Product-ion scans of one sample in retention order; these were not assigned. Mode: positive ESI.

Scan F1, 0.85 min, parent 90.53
<peaks>
56.965	100
61.007	6
62.024	4
65.039	7
70.013	12
70.980	8
71.029	3
72.081	8
72.937	47
79.018	6
82.014	4
</peaks>

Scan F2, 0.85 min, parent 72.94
<peaks>
51.827	17
54.099	14
55.055	36
59.187	17
72.937	100
</peaks>

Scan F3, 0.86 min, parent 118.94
<peaks>
56.942	15
56.965	21
60.987	5
61.007	11
67.012	5
70.012	23
72.937	27
74.029	3
74.953	4
75.026	11
77.005	4
78.997	5
79.017	8
82.014	26
88.004	15
90.948	6
91.054	100
100.112	4
102.013	21
113.963	17
115.964	28
118.943	10
</peaks>

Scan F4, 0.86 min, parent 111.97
<peaks>
56.965	100
61.007	84
63.004	3
67.054	14
70.013	88
70.942	16
70.980	7
71.940	13
77.020	7
78.999	31
79.018	37
79.996	21
84.994	3
86.026	6
88.004	38
89.002	31
95.012	3
95.049	3
95.085	6
97.953	6
98.961	9
100.957	6
</peaks>

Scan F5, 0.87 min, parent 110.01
<peaks>
56.965	78
61.007	91
67.054	5
68.993	14
70.013	100
70.980	5
72.937	73
77.020	6
77.999	68
78.999	24
79.018	36
82.996	12
83.997	3
85.006	5
86.026	7
87.004	53
88.004	34
89.002	5
90.948	17
94.012	8
97.969	9
98.961	9
</peaks>

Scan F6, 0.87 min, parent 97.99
<peaks>
56.965	80
60.986	4
68.993	11
70.012	4
70.942	2
70.980	4
71.940	6
72.937	100
77.999	47
78.997	4
79.054	4
81.070	9
82.996	8
87.004	41
90.948	36
94.012	5
</peaks>

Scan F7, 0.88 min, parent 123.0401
<peaks>
56.965	43
61.007	93
68.982	4
70.013	100
70.980	4
77.020	5
79.018	33
82.014	9
86.026	5
86.993	3
95.049	2
</peaks>

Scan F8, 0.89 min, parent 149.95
<peaks>
59.049	16
68.982	20
72.937	5
73.065	28
80.993	7
82.014	44
84.960	16
86.993	9
89.940	7
99.003	5
100.024	8
104.009	25
105.963	5
110.009	100
113.940	4
113.964	12
114.988	6
121.029	7
122.019	17
128.019	22
130.966	9
132.003	57
</peaks>

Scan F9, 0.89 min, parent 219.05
<peaks>
57.070	3
84.960	12
84.996	7
89.060	13
113.963	3
129.022	31
130.979	6
131.002	3
132.995	4
136.931	3
141.958	10
147.033	27
155.002	5
156.074	8
158.974	10
161.012	11
173.048	100
173.080	4
174.085	3
176.984	9
191.059	63
219.054	31
</peaks>

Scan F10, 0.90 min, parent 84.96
<peaks>
56.965	100
84.960	89
</peaks>

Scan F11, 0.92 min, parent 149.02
<peaks>
59.049	21
72.937	7
73.065	42
78.997	12
80.993	9
84.960	100
87.028	8
88.952	16
89.940	12
96.033	23
104.009	27
105.039	17
105.963	10
112.006	9
113.964	10
121.028	11
122.019	25
130.008	18
130.966	17
132.003	75
145.017	10
149.023	82
</peaks>

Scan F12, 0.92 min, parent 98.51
<peaks>
56.965	100
61.007	35
70.013	42
70.980	4
72.937	8
77.999	3
79.018	14
81.070	3
87.004	2
90.947	2
</peaks>

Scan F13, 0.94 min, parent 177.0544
<peaks>
55.935	7
72.937	8
78.997	33
89.940	6
96.961	37
96.971	6
97.969	16
106.992	45
107.950	7
113.964	53
114.971	10
117.935	17
128.951	34
131.001	8
135.945	11
140.961	6
141.958	25
149.023	100
150.026	6
158.003	19
158.961	5
159.946	7
</peaks>

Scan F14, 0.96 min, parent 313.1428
<peaks>
84.960	26
91.054	88
92.057	4
149.023	39
156.889	5
174.900	59
192.910	7
201.898	4
202.895	82
203.897	4
214.918	2
220.906	17
229.893	5
230.889	100
231.890	7
248.900	29
</peaks>

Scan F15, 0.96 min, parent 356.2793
<peaks>
84.960	4
104.852	2
118.077	17
159.116	2
160.125	4
161.096	100
162.099	3
175.112	8
176.119	35
177.091	42
177.123	3
214.918	12
249.185	86
250.189	12
</peaks>

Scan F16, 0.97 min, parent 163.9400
<peaks>
56.942	8
56.965	9
72.937	13
74.953	15
82.014	88
84.960	100
85.963	15
86.956	16
86.964	10
89.059	6
90.948	10
99.935	8
100.024	20
100.932	7
100.957	6
100.991	13
101.965	9
105.033	12
118.942	22
121.065	7
145.035	8
146.997	16
</peaks>

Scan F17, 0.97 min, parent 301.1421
<peaks>
84.960	100
186.923	7
190.915	22
190.945	21
196.891	7
197.894	16
198.889	59
208.955	6
214.918	52
215.095	7
216.900	16
216.950	5
218.910	71
218.938	42
219.896	31
232.926	9
236.920	21
236.949	7
237.907	7
240.882	5
242.878	28
301.140	8
</peaks>

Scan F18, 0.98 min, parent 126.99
<peaks>
56.965	7
68.982	21
80.993	5
81.070	2
82.014	33
84.960	100
85.963	2
86.993	12
96.033	2
99.003	3
100.024	6
110.009	27
</peaks>

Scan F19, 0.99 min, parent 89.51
<peaks>
56.965	100
60.958	6
61.007	10
61.029	3
70.013	12
70.980	7
72.081	12
79.018	4
</peaks>

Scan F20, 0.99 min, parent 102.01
<peaks>
56.965	100
60.958	6
61.007	31
70.013	38
70.980	5
79.018	16
84.960	92
</peaks>

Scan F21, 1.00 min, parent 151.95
<peaks>
66.019	4
68.982	27
69.983	5
70.980	4
73.065	12
78.997	18
82.014	52
83.014	12
84.011	9
86.993	10
89.060	8
100.024	8
106.992	9
110.009	100
111.009	26
111.968	4
112.006	19
114.988	7
128.019	23
129.020	6
130.017	4
135.101	5
</peaks>

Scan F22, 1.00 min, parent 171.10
<peaks>
71.952	6
72.937	3
78.997	4
84.011	5
84.960	100
88.952	50
89.940	3
107.960	4
108.961	4
109.959	19
110.008	3
111.009	11
112.006	34
125.986	7
129.021	3
129.979	3
130.008	21
130.017	10
130.966	12
131.019	3
153.948	5
171.099	23
</peaks>

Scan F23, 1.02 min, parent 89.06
<peaks>
56.965	100
60.958	8
61.007	8
61.029	3
70.013	10
70.065	3
70.980	7
72.044	2
72.081	35
79.018	3
</peaks>

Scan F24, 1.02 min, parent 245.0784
<peaks>
84.960	100
112.051	8
157.054	9
159.033	8
175.064	15
186.921	25
190.944	11
194.974	7
199.011	8
202.971	12
203.058	52
203.076	8
203.920	29
204.923	33
204.957	11
209.935	11
220.971	26
221.931	48
221.973	9
222.933	15
222.967	58
245.079	13
</peaks>

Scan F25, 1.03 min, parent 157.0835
<peaks>
56.965	35
60.987	10
78.997	74
84.959	2
95.973	11
97.007	6
97.991	6
98.975	3
106.992	55
110.071	5
111.968	14
115.964	8
116.976	3
121.007	2
125.002	2
139.962	2
157.083	100
</peaks>

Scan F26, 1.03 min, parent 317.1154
<peaks>
84.960	49
174.899	6
178.893	8
185.892	8
186.923	11
190.895	6
202.896	27
204.134	6
206.888	11
214.917	100
229.112	6
230.890	71
232.929	8
234.884	25
248.900	12
</peaks>

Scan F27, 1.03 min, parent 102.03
<peaks>
56.965	100
60.958	6
61.007	33
70.013	42
70.980	5
77.020	2
79.018	17
84.960	66
</peaks>

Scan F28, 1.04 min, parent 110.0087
<peaks>
56.965	79
61.007	78
70.013	100
70.980	4
72.937	12
77.020	3
77.999	6
79.018	42
86.026	5
87.004	6
88.004	5
88.023	2
</peaks>

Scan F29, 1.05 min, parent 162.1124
<peaks>
84.960	100
103.039	2
125.986	11
162.112	15
</peaks>

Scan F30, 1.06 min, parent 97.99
<peaks>
55.018	2
56.965	100
60.987	6
61.007	5
68.993	3
70.013	7
70.980	5
71.060	3
71.940	4
72.937	23
77.999	11
78.997	6
79.018	3
81.070	3
82.029	70
82.996	3
87.004	10
90.948	8
</peaks>

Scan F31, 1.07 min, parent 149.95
<peaks>
59.049	5
66.019	3
68.982	21
73.065	8
80.993	8
82.014	48
84.960	42
86.993	14
89.940	4
99.003	3
100.024	9
104.009	25
105.963	7
110.009	100
113.964	6
114.988	12
121.028	4
122.019	19
128.019	24
130.966	4
132.004	65
132.998	6
</peaks>

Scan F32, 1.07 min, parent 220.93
<peaks>
57.070	2
78.997	3
84.959	19
90.977	100
121.977	14
130.008	39
137.940	2
139.963	3
139.988	9
160.978	3
161.012	8
162.112	5
162.949	3
175.065	3
202.015	4
203.059	16
203.076	7
</peaks>

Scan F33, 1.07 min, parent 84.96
<peaks>
56.965	100
58.998	6
67.017	6
71.952	6
84.960	83
</peaks>

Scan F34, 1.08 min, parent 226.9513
<peaks>
84.959	8
90.977	100
96.961	5
98.961	3
98.975	7
99.969	12
113.964	3
114.956	3
117.980	7
128.951	2
143.959	12
145.929	11
163.940	10
167.070	4
184.970	3
186.956	2
190.944	36
208.955	13
</peaks>

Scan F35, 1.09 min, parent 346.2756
<peaks>
75.026	100
89.041	5
93.036	6
117.073	10
214.917	5
230.212	4
242.230	3
286.219	57
287.222	9
304.229	25
</peaks>

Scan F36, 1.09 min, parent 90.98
<peaks>
56.965	100
61.007	9
62.024	8
70.013	11
70.980	4
71.029	9
72.081	3
72.937	6
79.018	3
82.014	12
</peaks>

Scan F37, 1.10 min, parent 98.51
<peaks>
56.965	100
61.007	36
70.013	39
70.980	5
71.060	4
72.937	8
77.020	2
77.999	3
79.018	16
81.070	3
82.029	83
87.004	3
90.948	2
</peaks>

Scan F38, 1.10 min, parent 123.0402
<peaks>
56.965	42
61.007	83
68.982	11
70.013	100
70.980	4
77.020	7
79.018	30
82.014	9
86.026	5
86.993	8
88.023	2
95.049	2
104.009	2
</peaks>

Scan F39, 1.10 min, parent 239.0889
<peaks>
59.049	4
84.960	11
90.977	12
105.033	30
163.075	21
196.961	3
220.938	3
239.088	100
</peaks>

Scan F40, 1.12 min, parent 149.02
<peaks>
59.049	20
60.987	9
72.937	8
73.065	33
78.997	35
80.993	9
84.960	100
88.953	15
89.940	12
96.033	11
102.013	13
104.009	26
105.039	6
105.963	7
112.006	6
113.964	9
121.028	14
122.019	23
130.008	51
130.966	21
132.004	75
149.023	93
</peaks>

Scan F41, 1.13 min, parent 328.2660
<peaks>
75.026	84
87.079	6
87.916	5
89.042	8
98.984	100
117.073	10
196.083	8
208.884	14
218.868	51
236.878	14
245.866	11
246.001	7
246.862	91
264.873	36
297.745	7
</peaks>

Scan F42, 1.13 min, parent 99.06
<peaks>
56.965	100
61.007	43
70.013	45
70.980	6
71.060	5
72.937	8
77.020	3
77.999	4
79.018	15
81.070	4
82.029	90
83.032	3
86.026	2
87.004	3
90.948	3
</peaks>

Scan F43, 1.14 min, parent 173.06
<peaks>
67.054	6
82.013	6
83.930	9
84.960	39
85.945	7
89.940	5
95.085	3
104.009	16
109.101	7
109.959	6
110.009	46
113.940	14
113.964	14
122.019	13
126.972	8
128.019	10
130.966	12
131.951	8
132.003	100
150.014	17
155.070	3
155.974	5
</peaks>

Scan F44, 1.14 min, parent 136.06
<peaks>
55.934	2
56.942	14
72.937	23
73.065	28
74.068	3
74.953	16
75.026	2
78.997	1
81.070	1
86.952	2
89.060	6
90.948	18
91.054	1
92.052	2
99.935	4
100.932	5
104.963	2
117.945	1
118.032	2
118.942	13
119.035	1
136.062	100
</peaks>

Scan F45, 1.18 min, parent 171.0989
<peaks>
69.070	6
72.937	8
78.997	9
84.960	56
88.952	20
89.940	10
93.070	4
102.013	2
107.085	4
107.960	4
108.961	3
109.959	18
111.009	2
112.006	11
112.955	8
121.007	5
128.951	7
129.958	7
130.008	37
130.966	33
153.948	2
171.099	100
</peaks>

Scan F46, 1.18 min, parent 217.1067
<peaks>
55.054	7
69.070	14
83.049	21
84.959	3
89.059	3
96.960	2
101.060	11
111.044	52
111.117	6
116.070	3
127.075	5
129.070	3
130.979	2
132.994	3
155.070	100
156.073	3
173.081	85
174.084	7
176.984	6
194.973	2
199.096	8
217.105	96
</peaks>

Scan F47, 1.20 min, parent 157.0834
<peaks>
56.965	3
60.987	4
69.070	3
78.997	38
95.973	10
97.992	2
106.992	34
107.068	2
110.071	2
111.968	13
115.964	3
152.886	3
157.083	100
</peaks>

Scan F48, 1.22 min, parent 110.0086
<peaks>
56.965	81
61.007	88
67.054	6
68.993	9
69.070	5
70.013	100
70.980	3
71.940	3
72.937	52
77.020	6
77.999	44
78.999	23
79.018	30
79.997	5
82.997	9
86.025	3
87.004	36
88.004	25
90.948	14
94.012	3
97.969	5
98.961	8
</peaks>

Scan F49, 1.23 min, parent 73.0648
<peaks>
52.334	10
55.054	20
56.895	8
63.726	9
73.065	100
</peaks>

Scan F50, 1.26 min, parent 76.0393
<peaks>
56.294	6
56.965	100
58.029	15
58.065	9
62.757	6
64.249	6
64.693	6
66.109	6
71.183	5
72.209	6
74.319	7
76.039	31
</peaks>

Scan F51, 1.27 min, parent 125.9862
<peaks>
56.965	5
67.054	6
67.935	19
69.034	33
69.070	5
72.937	11
78.997	17
79.054	23
80.993	15
81.010	5
81.034	22
81.070	54
83.049	5
84.960	100
85.945	7
89.940	25
97.028	6
99.003	7
108.961	7
109.028	23
109.065	15
109.101	17
</peaks>

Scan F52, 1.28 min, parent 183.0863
<peaks>
56.942	6
61.029	2
69.033	33
72.937	12
83.049	9
85.028	5
87.044	3
95.049	2
97.969	29
99.044	4
104.107	12
111.044	4
113.964	100
114.967	2
118.943	2
127.979	7
129.055	3
141.958	33
147.065	4
</peaks>

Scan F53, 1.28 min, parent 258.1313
<peaks>
69.033	3
70.065	3
85.028	2
97.028	2
104.107	2
131.001	7
140.068	11
147.065	2
155.068	28
171.063	100
187.108	3
191.022	8
204.909	2
234.939	8
258.131	24
</peaks>

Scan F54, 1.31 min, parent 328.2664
<peaks>
69.033	8
75.026	70
84.044	26
85.028	9
98.984	100
102.055	6
115.955	8
130.050	35
145.966	7
148.060	53
173.961	7
183.982	19
191.022	16
191.039	7
192.046	7
206.995	26
208.000	9
208.996	17
232.003	20
237.005	7
237.028	6
268.024	23
</peaks>

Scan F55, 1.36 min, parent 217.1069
<peaks>
55.054	5
69.070	13
83.049	21
85.028	10
89.059	4
101.060	8
111.044	46
111.117	8
118.086	7
127.033	4
131.002	14
132.025	4
141.031	6
155.070	100
156.074	5
162.036	5
171.041	4
173.081	86
174.084	4
177.007	6
199.097	9
217.106	56
</peaks>

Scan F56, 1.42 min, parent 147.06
<peaks>
69.033	2
84.044	100
85.028	3
100.076	8
102.055	19
130.050	40
</peaks>

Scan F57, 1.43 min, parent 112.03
<peaks>
56.965	25
56.999	14
66.004	75
67.054	14
69.070	3
70.012	3
71.940	3
72.937	3
73.012	3
75.010	100
79.996	3
82.017	10
83.049	3
84.015	46
91.023	8
93.020	3
95.049	6
95.086	4
</peaks>

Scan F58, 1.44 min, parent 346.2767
<peaks>
75.026	100
76.026	4
89.042	4
93.037	8
117.073	18
230.211	5
242.230	5
286.219	66
287.222	8
304.229	28
</peaks>

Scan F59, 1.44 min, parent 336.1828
<peaks>
52.026	4
69.033	8
85.028	19
97.028	8
104.107	6
131.002	15
149.023	6
150.005	3
151.007	5
166.052	4
184.064	7
196.126	4
243.138	8
244.134	100
268.974	5
276.892	7
283.272	5
294.905	39
</peaks>

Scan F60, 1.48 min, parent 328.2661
<peaks>
75.026	70
85.028	7
93.036	5
98.984	100
104.107	5
114.948	5
115.955	7
117.073	7
145.966	5
163.977	4
169.966	12
183.982	14
184.064	6
191.022	11
199.976	12
206.994	15
207.997	5
208.996	7
232.004	14
237.006	5
237.027	10
268.024	21
</peaks>

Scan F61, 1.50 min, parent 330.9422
<peaks>
60.002	4
85.028	9
91.054	73
92.057	7
97.028	6
98.984	51
104.107	5
140.035	5
147.080	4
149.023	33
149.059	7
150.027	6
163.977	5
177.992	6
184.064	100
283.822	5
294.904	6
</peaks>

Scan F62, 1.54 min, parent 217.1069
<peaks>
55.054	3
69.070	13
83.049	26
85.064	4
89.060	6
101.060	11
111.044	50
111.117	8
129.069	4
131.001	24
155.070	100
156.073	4
173.081	79
174.084	6
177.007	8
199.096	7
217.106	62
</peaks>

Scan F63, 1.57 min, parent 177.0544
<peaks>
55.935	4
70.958	3
75.026	3
84.044	4
89.940	3
96.961	21
106.992	3
107.950	4
113.964	9
114.971	8
117.935	10
118.032	3
118.086	3
128.951	22
131.001	15
132.065	3
135.945	7
141.959	3
149.023	100
150.026	6
158.961	4
159.946	4
</peaks>

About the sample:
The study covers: Bacteria, Fungi
Mass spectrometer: Q Exactive Plus
Material: surface swab extract (ethanol) of wetted wood coupon
Method: reverse phase LC-MS/MS, Q Exactive Plus
Extract: ethanol swab extract
Title: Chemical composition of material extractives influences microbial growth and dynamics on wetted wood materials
